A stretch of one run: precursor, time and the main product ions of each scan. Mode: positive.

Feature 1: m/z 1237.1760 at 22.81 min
(1189.3695, 100)  (1205.2802, 73)  (1221.2484, 51)  (1194.0287, 37)  (1203.3124, 33)  (1115.2461, 23)  (835.7579, 23)  (1177.7043, 22)  (831.8877, 21)  (1044.8943, 20)  (818.6968, 20)  (1101.3044, 19)  (997.4180, 16)  (792.0455, 15)

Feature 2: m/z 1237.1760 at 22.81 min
(1220.2958, 100)  (1188.2844, 78)  (1100.5159, 44)  (1114.2941, 42)  (1130.2540, 35)  (1026.1562, 30)  (836.3898, 30)  (1204.1909, 30)  (1202.2910, 28)  (1203.1293, 20)  (1149.9724, 19)  (617.3766, 16)  (837.6995, 15)  (369.2059, 13)

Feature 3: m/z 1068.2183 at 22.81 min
(1053.3795, 100)  (965.2076, 36)  (981.1981, 30)  (1010.9980, 23)  (1012.9363, 21)  (1013.7761, 16)  (1051.9065, 14)  (743.5056, 13)  (923.9498, 12)  (1052.7515, 12)  (1019.7142, 11)  (893.3693, 11)  (925.9214, 10)  (757.1820, 10)

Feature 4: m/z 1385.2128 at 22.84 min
(1263.2045, 100)  (1261.2196, 60)  (1335.2676, 55)  (1279.0856, 52)  (1247.2480, 48)  (1351.2990, 31)  (1262.3523, 28)  (1173.2411, 22)  (1281.2021, 13)  (1159.1405, 10)  (1321.1677, 9)  (1186.8634, 8)  (1100.1862, 7)  (1085.0129, 7)

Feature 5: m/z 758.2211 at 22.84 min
(299.0621, 100)  (341.0172, 94)  (281.0516, 94)  (149.0451, 89)  (359.0294, 70)  (221.0844, 51)  (415.0365, 46)  (355.0703, 33)  (225.0440, 29)  (344.9752, 25)  (743.7833, 25)  (285.0113, 21)  (741.7962, 21)  (147.0652, 17)

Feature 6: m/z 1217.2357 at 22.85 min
(1143.9690, 100)  (819.6318, 94)  (1130.1887, 88)  (1200.6951, 88)  (1132.7753, 84)  (1055.4821, 84)  (752.7709, 82)  (1175.9781, 73)  (818.8947, 72)  (968.3329, 70)  (811.5447, 70)  (884.0358, 65)  (1171.7295, 65)  (1114.1937, 57)

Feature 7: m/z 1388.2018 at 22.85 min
(1248.9886, 100)  (1337.2744, 87)  (1263.1593, 69)  (1353.1653, 67)  (1265.1703, 53)  (1281.1609, 34)  (1264.3812, 31)  (1175.1772, 28)  (1160.7638, 24)  (1191.1914, 16)  (1248.0065, 16)  (1261.9084, 12)  (1159.1614, 10)  (535.6631, 9)

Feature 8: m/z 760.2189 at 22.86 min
(281.0514, 100)  (149.0450, 90)  (299.0622, 82)  (341.0181, 57)  (221.0847, 55)  (359.0291, 52)  (417.0356, 48)  (283.0485, 44)  (343.0159, 42)  (225.0433, 40)  (301.0591, 40)  (415.0374, 40)  (282.0518, 39)  (355.0703, 39)

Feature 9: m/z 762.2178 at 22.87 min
(149.0450, 100)  (283.0488, 79)  (301.0594, 78)  (281.0515, 72)  (361.0269, 72)  (343.0160, 66)  (299.0621, 61)  (417.0349, 53)  (282.0518, 47)  (357.0679, 46)  (221.0845, 46)  (300.0626, 43)  (151.0417, 37)  (418.0352, 33)

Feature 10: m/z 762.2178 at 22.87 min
(505.1780, 100)  (507.1511, 92)  (283.0887, 91)  (506.1708, 83)  (281.0721, 66)  (431.1646, 60)  (282.0679, 52)  (432.1535, 38)  (433.1312, 36)  (504.1799, 34)  (284.0992, 27)  (301.0518, 22)  (430.1702, 20)  (285.0682, 19)

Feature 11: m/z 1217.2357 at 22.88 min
(1129.2997, 100)  (830.9621, 29)  (1201.2277, 22)  (1185.1143, 19)  (965.3555, 19)  (1070.8129, 18)  (813.8962, 17)  (1156.8102, 17)  (1025.1713, 16)  (1157.8225, 16)  (1055.1053, 15)  (570.2312, 14)  (307.2106, 14)  (444.4869, 13)

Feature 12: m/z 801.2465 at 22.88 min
(184.0372, 100)  (782.8545, 23)  (185.0718, 19)

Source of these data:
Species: Homo sapiens
Mass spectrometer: LTQ Orbitrap Velos
Run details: method: lipidomics LC-MS/MS positive mode, LTQ Orbitrap Velos; extract: chloroform/methanol lipid phase (MPLEx); treatment: Ebola virus infection; material: hepatocarcinoma cell line cells; time: 24 h
Data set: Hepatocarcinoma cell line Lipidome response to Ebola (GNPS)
